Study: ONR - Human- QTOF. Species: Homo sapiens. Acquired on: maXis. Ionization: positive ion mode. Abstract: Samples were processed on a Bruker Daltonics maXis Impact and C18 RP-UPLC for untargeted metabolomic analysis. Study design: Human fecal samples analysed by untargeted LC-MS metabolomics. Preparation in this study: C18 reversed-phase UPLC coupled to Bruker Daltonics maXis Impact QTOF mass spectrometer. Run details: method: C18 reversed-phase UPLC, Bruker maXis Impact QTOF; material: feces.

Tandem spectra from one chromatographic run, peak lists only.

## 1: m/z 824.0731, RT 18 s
|m/z|rel_int|
|---:|---:|
|203.0523|999|
|644.0129|406|
|204.0537|114|
|209.0811|54|

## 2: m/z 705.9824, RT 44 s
|m/z|rel_int|
|---:|---:|
|644.0113|999|
|705.9893|291|
|645.0162|192|
|602.0195|132|
|685.9786|53|

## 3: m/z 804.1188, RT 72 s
|m/z|rel_int|
|---:|---:|
|183.0987|999|
|184.1015|120|
|644.0126|118|
|185.1075|14|

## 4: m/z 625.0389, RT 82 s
|m/z|rel_int|
|---:|---:|
|622.0286|999|
|623.0310|179|
|540.0064|111|
|477.9897|42|
|558.0166|38|
|455.9876|27|
|393.9707|24|
|475.9929|23|
|413.9744|15|
|541.0085|15|

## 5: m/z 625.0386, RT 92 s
|m/z|rel_int|
|---:|---:|
|622.0286|999|
|623.0314|172|
|540.0059|115|
|477.9894|41|
|558.0188|36|
|475.9944|23|
|393.9706|22|
|455.9878|22|
|541.0089|17|
|413.9774|15|

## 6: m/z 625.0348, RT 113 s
|m/z|rel_int|
|---:|---:|
|622.0286|999|
|623.0310|168|
|540.0054|109|
|477.9884|42|
|558.0172|36|
|475.9924|23|
|393.9710|21|
|455.9880|19|
|413.9771|14|
|415.9731|14|

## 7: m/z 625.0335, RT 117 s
|m/z|rel_int|
|---:|---:|
|622.0287|999|
|623.0316|168|
|540.0056|107|
|477.9891|44|
|558.0169|37|
|455.9884|22|
|393.9695|21|
|475.9949|21|
|541.0109|16|
|413.9764|15|

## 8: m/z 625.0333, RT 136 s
|m/z|rel_int|
|---:|---:|
|622.0283|999|
|623.0319|177|
|540.0068|110|
|477.9891|40|
|558.0173|36|
|455.9863|25|
|475.9948|22|
|393.9708|21|
|331.9535|17|
|413.9777|17|

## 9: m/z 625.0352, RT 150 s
|m/z|rel_int|
|---:|---:|
|622.0282|999|
|623.0314|166|
|540.0056|109|
|477.9892|41|
|558.0155|41|
|393.9706|27|
|475.9934|27|
|455.9873|23|
|541.0093|18|
|413.9770|17|

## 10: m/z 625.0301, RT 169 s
|m/z|rel_int|
|---:|---:|
|622.0281|999|
|623.0314|168|
|540.0057|113|
|477.9887|38|
|558.0168|37|
|475.9922|24|
|393.9709|23|
|455.9872|21|
|415.9719|18|
|413.9753|16|

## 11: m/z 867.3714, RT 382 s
|m/z|rel_int|
|---:|---:|
|453.1664|999|
|454.1716|255|
|455.1680|100|
|437.1931|56|
|456.1707|24|
|438.1904|18|

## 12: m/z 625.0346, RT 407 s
|m/z|rel_int|
|---:|---:|
|622.0289|999|
|623.0315|169|
|540.0058|115|
|477.9885|48|
|558.0169|34|
|475.9946|28|
|393.9711|24|
|455.9857|22|
|331.9537|19|
|413.9778|17|

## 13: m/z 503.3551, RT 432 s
|m/z|rel_int|
|---:|---:|
|503.3531|999|
|415.1858|56|
|371.1598|48|
|298.9346|47|

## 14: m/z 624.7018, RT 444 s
|m/z|rel_int|
|---:|---:|
|622.0286|999|
|623.0307|186|
|540.0059|117|
|477.9895|41|
|558.0172|35|
|393.9695|29|
|455.9856|27|
|475.9925|20|
|415.9710|17|
|541.0094|16|

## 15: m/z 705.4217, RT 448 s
|m/z|rel_int|
|---:|---:|
|705.4239|999|
|644.0170|59|
|366.8739|35|
|536.5352|33|

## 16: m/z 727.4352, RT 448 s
|m/z|rel_int|
|---:|---:|
|727.4340|999|
|74.9834|64|

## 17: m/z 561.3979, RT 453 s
|m/z|rel_int|
|---:|---:|
|561.3956|999|
|371.2445|76|
|125.0959|43|
|135.0791|35|
|298.8931|35|

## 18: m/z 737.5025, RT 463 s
|m/z|rel_int|
|---:|---:|
|737.5018|999|
|184.0768|153|
|227.1293|69|
|734.4379|63|
|735.4285|50|
|171.1015|45|
|734.9463|42|
|140.0680|41|

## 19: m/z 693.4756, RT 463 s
|m/z|rel_int|
|---:|---:|
|693.4780|999|
|299.2578|45|
|691.3887|40|

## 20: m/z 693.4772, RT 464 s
|m/z|rel_int|
|---:|---:|
|693.4770|999|
|313.2800|41|

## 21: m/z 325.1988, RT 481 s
|m/z|rel_int|
|---:|---:|
|186.2194|999|
|187.2237|190|

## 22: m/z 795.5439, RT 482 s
|m/z|rel_int|
|---:|---:|
|795.5447|999|
|792.5167|50|
|226.9473|30|
|793.5120|26|
|227.1311|22|

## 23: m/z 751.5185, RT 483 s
|m/z|rel_int|
|---:|---:|
|751.5184|999|
|184.0710|76|
|466.2955|37|
|467.3059|26|
|749.4620|21|
|198.9788|18|
|158.9639|17|
|239.0917|17|
|126.0208|17|

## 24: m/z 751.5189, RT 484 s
|m/z|rel_int|
|---:|---:|
|751.5189|999|
|184.0739|68|
|749.4335|21|
|342.2856|16|

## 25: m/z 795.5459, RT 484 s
|m/z|rel_int|
|---:|---:|
|795.5417|999|
|792.5135|113|
|607.5540|57|
|793.5192|57|
|793.4615|48|
|283.0154|46|

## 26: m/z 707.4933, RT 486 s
|m/z|rel_int|
|---:|---:|
|707.4935|999|
|705.4124|22|
|128.9548|21|
|184.0743|17|
|143.1063|16|

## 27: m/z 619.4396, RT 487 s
|m/z|rel_int|
|---:|---:|
|540.0065|999|
|619.4389|996|
|477.9893|376|
|558.0176|324|
|393.9691|236|
|475.9920|204|
|455.9868|201|
|413.9787|199|
|331.9534|157|
|415.9719|156|

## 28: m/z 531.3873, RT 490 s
|m/z|rel_int|
|---:|---:|
|531.3868|999|
|531.2640|111|

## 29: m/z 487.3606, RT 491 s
|m/z|rel_int|
|---:|---:|
|487.3611|999|
|375.1717|345|
|319.1094|205|
|263.0450|90|
|376.1762|84|
|320.1102|51|
|431.2311|40|
|377.1856|21|
|305.1543|14|
|432.2462|13|

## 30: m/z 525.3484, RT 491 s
|m/z|rel_int|
|---:|---:|
|525.3500|999|
|522.5967|178|
|375.1671|122|
|133.0849|52|
|262.9231|50|

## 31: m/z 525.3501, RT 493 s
|m/z|rel_int|
|---:|---:|
|525.3511|999|
|522.5960|153|
|375.1707|61|
|123.0804|33|
|431.2374|32|
|263.0416|31|

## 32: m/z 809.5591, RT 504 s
|m/z|rel_int|
|---:|---:|
|809.5592|999|
|184.0736|117|
|207.9946|76|
|807.4691|46|
|806.5186|39|

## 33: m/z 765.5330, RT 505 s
|m/z|rel_int|
|---:|---:|
|765.5359|999|
|184.0721|150|
|148.0036|67|
|488.2787|41|
|185.0729|32|
|464.2817|28|

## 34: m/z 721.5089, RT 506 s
|m/z|rel_int|
|---:|---:|
|721.5078|999|
|184.0718|78|
|719.4512|27|
|718.6734|26|
|519.2738|23|

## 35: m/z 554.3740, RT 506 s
|m/z|rel_int|
|---:|---:|
|554.3706|999|
|551.6310|336|
|552.6337|133|
|550.6282|69|
|311.2932|40|
|226.9519|37|
|283.2647|35|

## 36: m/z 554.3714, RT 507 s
|m/z|rel_int|
|---:|---:|
|554.3726|999|
|551.6303|157|
|552.6376|63|
|550.6281|58|
|181.0790|24|
|299.3480|21|

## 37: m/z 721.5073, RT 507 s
|m/z|rel_int|
|---:|---:|
|721.5092|999|
|184.0741|119|
|577.5139|41|

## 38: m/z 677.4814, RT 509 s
|m/z|rel_int|
|---:|---:|
|677.4814|999|
|592.5929|32|
|285.2441|28|
|675.4144|26|

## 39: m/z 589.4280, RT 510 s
|m/z|rel_int|
|---:|---:|
|589.4300|999|
|411.3632|198|
|587.5502|93|
|412.3646|79|
|519.2681|30|
|587.3530|17|
|429.3799|15|
|558.0128|12|
|181.0997|11|

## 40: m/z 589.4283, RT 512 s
|m/z|rel_int|
|---:|---:|
|589.4286|999|
|587.5481|262|
|411.3611|216|
|412.3715|36|
|587.3871|27|

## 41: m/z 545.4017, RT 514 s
|m/z|rel_int|
|---:|---:|
|545.4028|999|
|216.9273|38|

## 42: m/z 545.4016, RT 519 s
|m/z|rel_int|
|---:|---:|
|545.4059|999|
|216.9230|71|
|90.9772|60|
|543.3840|48|

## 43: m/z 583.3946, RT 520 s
|m/z|rel_int|
|---:|---:|
|583.3923|999|
|581.3493|28|
|283.2651|27|
|311.2904|27|

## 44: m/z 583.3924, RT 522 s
|m/z|rel_int|
|---:|---:|
|583.3922|999|
|489.3529|16|
|175.1332|16|

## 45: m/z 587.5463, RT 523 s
|m/z|rel_int|
|---:|---:|
|587.5521|999|
|584.3959|441|
|583.8928|229|
|584.8870|122|
|558.0114|75|
|586.0451|53|

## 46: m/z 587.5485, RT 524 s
|m/z|rel_int|
|---:|---:|
|587.5461|999|
|584.3943|728|
|584.8932|312|
|583.8931|215|
|283.2664|91|
|585.4033|89|
|557.9982|76|
|200.9559|64|
|585.3270|60|
|585.9030|54|

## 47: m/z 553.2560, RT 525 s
|m/z|rel_int|
|---:|---:|
|550.6290|999|
|553.2570|561|
|551.6331|419|
|298.3479|44|
|300.2899|33|
|328.3273|31|
|419.1834|18|
|296.2983|18|
|420.1860|18|
|311.3147|16|

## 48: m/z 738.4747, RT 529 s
|m/z|rel_int|
|---:|---:|
|738.4747|999|
|184.0739|244|
|198.9729|78|
|735.4580|78|
|283.2579|65|
|165.0922|61|
|89.0630|58|
|195.0027|54|
|177.1147|42|
|736.5120|42|

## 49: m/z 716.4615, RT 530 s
|m/z|rel_int|
|---:|---:|
|716.4652|999|
|696.5919|357|
|195.0022|276|
|697.5928|177|
|184.0729|124|
|698.5934|52|
|255.2123|50|
|279.2630|43|
|714.5978|37|
|699.1957|35|

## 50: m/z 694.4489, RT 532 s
|m/z|rel_int|
|---:|---:|
|694.4471|999|
|299.2589|133|
|692.5091|89|
|691.4933|88|
|313.2725|64|
|226.9533|34|
|283.2607|33|
|87.0445|30|
|282.2712|29|
|260.0499|26|

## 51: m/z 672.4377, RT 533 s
|m/z|rel_int|
|---:|---:|
|672.4338|999|
|283.2634|50|
|669.4283|27|
|284.2622|24|

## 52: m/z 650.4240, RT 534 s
|m/z|rel_int|
|---:|---:|
|650.4226|999|
|647.4723|168|
|648.4646|44|
|181.0811|26|

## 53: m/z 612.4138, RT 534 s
|m/z|rel_int|
|---:|---:|
|612.4134|999|
|283.2639|86|
|255.2336|38|
|200.9554|20|

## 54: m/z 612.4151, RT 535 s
|m/z|rel_int|
|---:|---:|
|612.4144|999|
|283.2632|141|
|284.2672|22|
|610.5723|21|
|255.2312|20|
|317.1703|17|
|200.9499|17|
|609.3645|17|
|129.0155|15|
|203.0127|13|

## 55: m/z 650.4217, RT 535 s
|m/z|rel_int|
|---:|---:|
|650.4219|999|
|647.4711|357|
|648.4797|102|
|311.3009|59|
|648.6364|35|
|647.3878|32|
|648.3474|28|

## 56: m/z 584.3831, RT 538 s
|m/z|rel_int|
|---:|---:|
|584.3798|999|
|283.2619|56|
|311.2933|49|
|177.0864|34|
|109.1014|29|

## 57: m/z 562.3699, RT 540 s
|m/z|rel_int|
|---:|---:|
|562.3702|999|
|282.2807|281|
|559.4169|264|
|310.3102|220|
|560.4260|130|
|559.1326|113|
|560.1304|100|
|311.3123|61|
|281.2940|54|
|299.3016|42|

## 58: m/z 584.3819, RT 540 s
|m/z|rel_int|
|---:|---:|
|584.3849|999|
|558.0214|162|
|195.0985|145|

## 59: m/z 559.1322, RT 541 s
|m/z|rel_int|
|---:|---:|
|559.1309|999|
|285.0204|31|
|224.0608|30|

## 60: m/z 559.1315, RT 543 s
|m/z|rel_int|
|---:|---:|
|559.1319|999|
|283.2597|57|
|80.9469|54|
|218.9160|48|
|107.0866|44|
|225.0683|42|
|115.0750|40|
|357.0679|36|
|223.0613|34|
|411.3635|34|

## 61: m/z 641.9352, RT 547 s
|m/z|rel_int|
|---:|---:|
|641.9356|999|
|283.2643|221|
|284.2666|110|
|311.3013|104|
|312.3001|67|
|639.6136|50|
|640.4122|43|

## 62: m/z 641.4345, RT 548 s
|m/z|rel_int|
|---:|---:|
|641.4344|999|
|283.2620|97|
|311.2972|48|
|638.6022|26|
|284.2625|26|
|211.0933|24|
|255.2323|20|
|312.3004|18|
|639.6161|15|
|639.4443|14|

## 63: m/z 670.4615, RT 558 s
|m/z|rel_int|
|---:|---:|
|670.4575|999|
|311.2957|240|
|667.6382|154|
|668.6201|132|
|283.2658|113|
|667.4185|93|
|312.2943|74|
|139.0214|60|

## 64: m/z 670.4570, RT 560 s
|m/z|rel_int|
|---:|---:|
|670.4568|999|
|311.2954|122|
|283.2629|70|
|312.2975|51|
|668.6115|42|
|667.6229|28|
|197.0758|27|
|311.1495|22|
|284.2728|22|

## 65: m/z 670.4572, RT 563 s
|m/z|rel_int|
|---:|---:|
|670.4553|999|
|311.2934|84|
|283.2625|29|
|312.2890|26|
|667.3856|23|
|668.6524|22|
|667.6121|19|
|284.2657|16|
|668.6249|15|

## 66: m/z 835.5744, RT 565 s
|m/z|rel_int|
|---:|---:|
|835.5772|999|
|747.4913|272|
|748.5076|106|
|833.5908|63|
|833.5389|61|
|833.4824|51|
|184.0727|50|
|578.5262|49|

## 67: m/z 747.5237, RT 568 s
|m/z|rel_int|
|---:|---:|
|184.0728|999|
|747.5226|618|
|744.5187|134|
|744.8540|112|
|185.0769|80|
|466.2959|73|
|488.2812|73|
|744.1874|64|
|745.1914|56|
|124.9998|43|

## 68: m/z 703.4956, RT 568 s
|m/z|rel_int|
|---:|---:|
|703.4966|999|
|184.0728|100|
|700.4796|64|
|699.9761|60|
|701.4327|60|
|701.4844|41|
|401.2265|31|
|313.2693|28|
|536.5386|27|
|700.6731|26|

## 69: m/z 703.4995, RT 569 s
|m/z|rel_int|
|---:|---:|
|703.4968|999|
|184.0734|93|
|699.9824|78|
|700.4800|53|
|700.6590|43|
|701.4760|41|
|242.8499|23|
|123.0421|21|

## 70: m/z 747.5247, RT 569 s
|m/z|rel_int|
|---:|---:|
|184.0731|999|
|747.5220|233|
|744.5185|145|
|744.8530|95|
|466.2978|65|
|185.0751|61|
|744.1825|61|
|745.5226|48|
|605.5507|38|
|745.5880|37|

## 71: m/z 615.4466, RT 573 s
|m/z|rel_int|
|---:|---:|
|615.4454|999|
|283.2611|62|
|613.3176|41|
|613.3508|37|
|140.0698|37|
|184.8875|36|
|425.3432|35|
|613.4218|35|
|179.0678|35|
|123.0415|30|

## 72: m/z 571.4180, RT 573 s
|m/z|rel_int|
|---:|---:|
|571.4179|999|
|568.6287|70|
|184.8887|49|
|197.0806|33|
|568.5740|31|
|181.0813|30|
|311.2973|29|
|569.4004|28|
|328.3210|26|

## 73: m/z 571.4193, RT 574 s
|m/z|rel_int|
|---:|---:|
|571.4217|999|
|569.3984|69|
|569.3098|65|
|300.2863|45|
|381.1978|39|
|284.2951|38|
|181.0836|37|
|312.3179|37|
|568.5709|37|
|123.0421|35|

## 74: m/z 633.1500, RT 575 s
|m/z|rel_int|
|---:|---:|
|633.1514|999|
|357.0701|64|
|630.6185|42|
|629.6165|39|
|223.0648|31|
|361.0243|30|
|631.4763|25|
|224.0626|24|
|598.4045|22|
|631.4432|20|

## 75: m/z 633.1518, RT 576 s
|m/z|rel_int|
|---:|---:|
|633.1501|999|
|357.0689|38|
|223.0628|26|
|355.0729|25|
|356.0718|23|
|629.6230|22|
|225.0583|20|
|630.6229|17|
|301.0618|16|
|631.4286|16|

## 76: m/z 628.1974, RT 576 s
|m/z|rel_int|
|---:|---:|
|355.0699|999|
|223.0629|441|
|299.0625|366|
|285.0104|335|
|359.0304|326|
|356.0726|262|
|281.0492|205|
|225.0432|203|
|357.0674|196|
|371.1022|192|

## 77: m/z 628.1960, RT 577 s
|m/z|rel_int|
|---:|---:|
|355.0705|999|
|299.0617|559|
|356.0696|519|
|223.0639|467|
|225.0461|333|
|285.0092|309|
|625.5271|301|
|321.3262|266|
|357.0676|230|
|281.0524|228|

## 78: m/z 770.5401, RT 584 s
|m/z|rel_int|
|---:|---:|
|488.2806|999|
|184.0733|992|
|148.0047|205|
|489.2863|194|
|185.0765|92|
|768.5110|85|
|744.8719|85|
|173.1517|73|
|117.0903|64|
|767.4796|64|

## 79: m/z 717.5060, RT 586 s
|m/z|rel_int|
|---:|---:|
|195.0027|999|
|184.0740|309|
|715.4915|245|
|299.2588|190|
|717.4954|155|
|696.5876|152|
|279.2680|144|
|563.3739|97|
|624.4645|95|
|196.0058|80|

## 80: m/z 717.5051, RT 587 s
|m/z|rel_int|
|---:|---:|
|195.0017|999|
|715.4902|393|
|184.0735|345|
|299.2559|250|
|697.5967|169|
|696.5893|157|
|521.4966|136|
|279.2688|129|
|176.9912|117|
|505.3368|102|

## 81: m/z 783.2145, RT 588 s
|m/z|rel_int|
|---:|---:|
|184.0728|999|
|783.2138|423|
|146.9809|92|
|723.4933|62|
|599.4949|53|
|577.5247|48|
|185.0775|42|
|779.5867|33|
|641.5822|27|
|781.5539|27|

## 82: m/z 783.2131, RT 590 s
|m/z|rel_int|
|---:|---:|
|184.0737|999|
|783.2127|461|
|146.9809|92|
|185.0750|53|
|723.5046|35|
|779.5377|33|
|781.5417|31|
|599.5056|27|
|184.8879|23|

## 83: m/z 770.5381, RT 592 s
|m/z|rel_int|
|---:|---:|
|184.0728|999|
|488.2820|686|
|148.0038|461|
|489.2823|173|
|185.0746|86|
|146.9823|73|
|744.8492|58|
|491.2844|56|
|767.4984|53|
|490.2804|51|

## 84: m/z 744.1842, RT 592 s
|m/z|rel_int|
|---:|---:|
|184.0730|999|
|744.1862|413|
|195.0026|107|
|488.2772|76|
|185.0771|60|
|148.0036|55|
|489.2797|48|
|605.5547|38|
|742.5148|28|
|137.0560|26|

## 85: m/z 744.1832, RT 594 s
|m/z|rel_int|
|---:|---:|
|184.0730|999|
|744.1841|406|
|195.0037|89|
|488.2749|67|
|148.0032|62|
|433.2309|47|
|741.5142|43|
|742.5124|40|
|466.2980|35|
|86.0988|35|

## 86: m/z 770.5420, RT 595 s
|m/z|rel_int|
|---:|---:|
|184.0735|999|
|488.2836|769|
|148.0047|466|
|489.2849|205|
|490.2830|109|
|708.5028|87|
|767.5107|79|
|175.1322|72|
|173.1525|63|
|146.9789|58|

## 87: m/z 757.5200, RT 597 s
|m/z|rel_int|
|---:|---:|
|184.0727|999|
|757.5211|441|
|337.2713|129|
|338.2779|33|
|420.3215|25|
|615.5720|23|
|697.5898|22|
|755.4705|22|
|284.8115|21|
|155.0109|20|

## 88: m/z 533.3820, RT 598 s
|m/z|rel_int|
|---:|---:|
|533.3802|999|
|184.8886|98|
|531.3888|80|
|209.0789|57|
|531.3455|56|
|223.0891|46|
|282.2932|46|

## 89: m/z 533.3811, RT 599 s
|m/z|rel_int|
|---:|---:|
|533.3818|999|
|531.3848|129|
|531.4371|120|
|282.2772|86|
|80.9481|70|
|184.8850|66|
|249.1107|51|
|284.8125|42|

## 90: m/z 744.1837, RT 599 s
|m/z|rel_int|
|---:|---:|
|184.0738|999|
|744.1842|582|
|195.0031|210|
|488.2793|99|
|148.0041|71|
|185.0769|63|
|742.4999|46|
|124.9994|43|
|447.2917|41|
|489.2949|33|

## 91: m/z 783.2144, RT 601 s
|m/z|rel_int|
|---:|---:|
|783.2137|999|
|184.0732|798|
|146.9810|46|
|337.2693|40|
|641.5956|39|
|723.4946|36|
|781.5183|34|
|599.5043|29|
|780.5640|28|
|125.0017|24|

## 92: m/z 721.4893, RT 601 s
|m/z|rel_int|
|---:|---:|
|721.4843|999|
|184.0743|252|
|313.2744|177|
|299.2610|161|
|719.5041|153|
|533.3840|143|
|534.3809|103|
|437.2170|86|
|255.1244|62|
|718.5020|62|

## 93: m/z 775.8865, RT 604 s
|m/z|rel_int|
|---:|---:|
|184.0736|999|
|173.1535|110|
|115.1121|75|
|185.0767|67|
|773.5247|40|
|428.2925|38|
|292.3016|37|
|735.5363|37|
|429.2914|37|
|117.0951|34|

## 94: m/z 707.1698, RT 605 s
|m/z|rel_int|
|---:|---:|
|707.1693|999|
|357.0733|38|
|356.0704|35|
|301.0622|23|
|184.0734|21|
|223.0639|20|
|225.0418|18|
|355.0684|17|
|358.0674|17|
|361.0264|16|

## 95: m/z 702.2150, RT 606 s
|m/z|rel_int|
|---:|---:|
|355.0703|999|
|359.0278|442|
|299.0642|431|
|223.0633|338|
|429.0889|316|
|285.0113|295|
|281.0513|234|
|371.0999|223|
|341.0157|189|
|266.9973|184|

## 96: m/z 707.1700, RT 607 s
|m/z|rel_int|
|---:|---:|
|707.1693|999|
|357.0665|41|
|355.0695|28|
|223.0639|23|
|225.0585|18|
|356.0735|17|
|299.0595|17|
|361.0290|16|
|184.0719|16|
|358.0665|12|

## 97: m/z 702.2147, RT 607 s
|m/z|rel_int|
|---:|---:|
|355.0704|999|
|299.0606|468|
|223.0634|456|
|357.0699|408|
|359.0294|357|
|356.0671|346|
|429.0928|269|
|371.1021|253|
|225.0438|242|
|285.0086|240|

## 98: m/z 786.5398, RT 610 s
|m/z|rel_int|
|---:|---:|
|783.2124|999|
|783.5462|878|
|605.5506|787|
|184.0731|654|
|783.8810|555|
|782.8787|526|
|786.5399|362|
|606.5554|240|
|784.2147|156|
|784.5547|84|

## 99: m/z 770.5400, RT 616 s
|m/z|rel_int|
|---:|---:|
|488.2816|999|
|184.0729|921|
|148.0034|668|
|489.2841|415|
|173.1530|312|
|117.0895|183|
|490.2870|148|
|115.1102|128|
|767.5088|120|
|175.1323|100|

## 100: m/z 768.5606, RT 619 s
|m/z|rel_int|
|---:|---:|
|488.2809|999|
|148.0028|560|
|489.2834|275|
|184.0738|269|
|175.1323|218|
|173.1529|160|
|766.4996|158|
|117.0912|97|
|369.1887|92|
|115.1115|89|

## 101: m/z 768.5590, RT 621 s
|m/z|rel_int|
|---:|---:|
|488.2798|999|
|184.0719|412|
|148.0042|381|
|489.2811|236|
|175.1319|166|
|766.5111|156|
|744.5102|135|
|173.1544|135|
|490.2879|129|
|81.0310|115|

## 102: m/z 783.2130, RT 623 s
|m/z|rel_int|
|---:|---:|
|783.2121|999|
|184.0726|116|
|781.5151|17|
|779.6836|15|
|185.0748|14|
|173.1529|14|
|781.2080|13|
|146.9785|12|
|115.1108|11|
|780.5315|10|

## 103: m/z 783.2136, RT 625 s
|m/z|rel_int|
|---:|---:|
|783.2127|999|
|184.0725|137|
|173.1517|24|
|284.8174|16|
|115.1144|13|
|781.3888|12|
|165.0911|12|
|466.2952|12|
|117.0888|11|
|193.0827|11|

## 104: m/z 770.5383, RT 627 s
|m/z|rel_int|
|---:|---:|
|488.2812|999|
|184.0727|742|
|148.0036|521|
|489.2868|341|
|115.1128|301|
|173.1531|292|
|117.0907|279|
|175.1320|210|
|81.0324|180|
|231.1946|156|

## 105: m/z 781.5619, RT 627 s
|m/z|rel_int|
|---:|---:|
|184.0725|999|
|778.6730|359|
|146.9827|280|
|173.1546|255|
|292.3006|248|
|778.5101|243|
|779.4985|229|
|181.0875|208|
|778.8422|195|
|284.8140|189|

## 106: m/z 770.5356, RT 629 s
|m/z|rel_int|
|---:|---:|
|488.2817|999|
|184.0731|591|
|148.0043|455|
|173.1533|379|
|117.0914|359|
|489.2863|317|
|175.1330|284|
|115.1126|223|
|490.2888|140|
|313.2007|108|

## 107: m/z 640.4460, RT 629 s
|m/z|rel_int|
|---:|---:|
|640.4454|999|
|311.2938|185|
|283.2658|157|
|284.2668|113|
|284.8145|100|
|251.1298|68|
|237.1102|52|
|123.0415|43|
|638.1508|43|
|80.9501|41|

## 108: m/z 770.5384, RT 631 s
|m/z|rel_int|
|---:|---:|
|488.2802|999|
|184.0728|630|
|148.0039|456|
|173.1526|401|
|115.1120|325|
|117.0919|244|
|489.2826|234|
|175.1307|144|
|233.1725|144|
|490.2825|140|

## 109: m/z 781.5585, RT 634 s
|m/z|rel_int|
|---:|---:|
|355.0707|999|
|357.0673|748|
|184.0759|508|
|356.0738|495|
|299.0618|461|
|285.0096|441|
|223.0662|391|
|300.0620|381|
|361.0254|381|
|778.6733|371|

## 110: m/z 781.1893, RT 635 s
|m/z|rel_int|
|---:|---:|
|781.1889|999|
|355.0706|105|
|357.0676|101|
|356.0698|69|
|285.0103|44|
|778.6612|43|
|777.6642|38|
|299.0613|37|
|173.1531|36|
|431.0866|35|

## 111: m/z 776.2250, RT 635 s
|m/z|rel_int|
|---:|---:|
|355.0698|999|
|184.0722|454|
|356.0707|451|
|371.1000|396|
|359.0290|390|
|299.0624|356|
|429.0891|308|
|223.0623|283|
|357.0700|275|
|281.0507|215|

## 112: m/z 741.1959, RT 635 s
|m/z|rel_int|
|---:|---:|
|299.0612|999|
|359.0282|482|
|281.0498|480|
|149.0444|338|
|355.0694|324|
|415.0373|324|
|184.0719|292|
|300.0596|287|
|360.0260|279|
|225.0417|263|

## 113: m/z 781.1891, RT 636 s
|m/z|rel_int|
|---:|---:|
|781.1868|999|
|357.0683|105|
|355.0683|86|
|356.0696|57|
|373.1004|43|
|223.0635|39|
|299.0624|38|
|359.0312|33|
|360.0266|33|
|777.6620|32|

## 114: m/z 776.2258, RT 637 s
|m/z|rel_int|
|---:|---:|
|355.0676|999|
|173.1529|930|
|184.0729|926|
|299.0602|555|
|223.0640|454|
|115.1112|432|
|356.0683|413|
|231.1950|402|
|185.1328|360|
|371.1003|345|

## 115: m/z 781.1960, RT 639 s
|m/z|rel_int|
|---:|---:|
|781.1938|999|
|173.1517|492|
|778.4954|412|
|778.6584|290|
|777.6553|285|
|184.0731|252|
|466.3030|249|
|778.5635|240|
|292.2993|198|
|779.5044|192|

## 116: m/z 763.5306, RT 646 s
|m/z|rel_int|
|---:|---:|
|763.5290|999|
|184.0746|409|
|117.0906|402|
|175.1322|307|
|744.5143|148|
|173.1573|118|
|744.8472|100|
|761.5214|96|
|231.1956|93|
|123.0410|82|

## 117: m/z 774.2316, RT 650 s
|m/z|rel_int|
|---:|---:|
|173.1527|999|
|214.1545|315|
|185.1334|261|
|231.1941|254|
|115.1116|243|
|437.3002|229|
|184.0732|228|
|243.1758|199|
|429.2824|178|
|148.0041|173|

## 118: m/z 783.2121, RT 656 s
|m/z|rel_int|
|---:|---:|
|783.2124|999|
|173.1527|28|
|184.0726|15|
|185.1324|14|
|117.0906|13|
|780.5251|10|
|115.1111|8|
|437.3022|8|
|779.5350|7|
|350.2358|7|
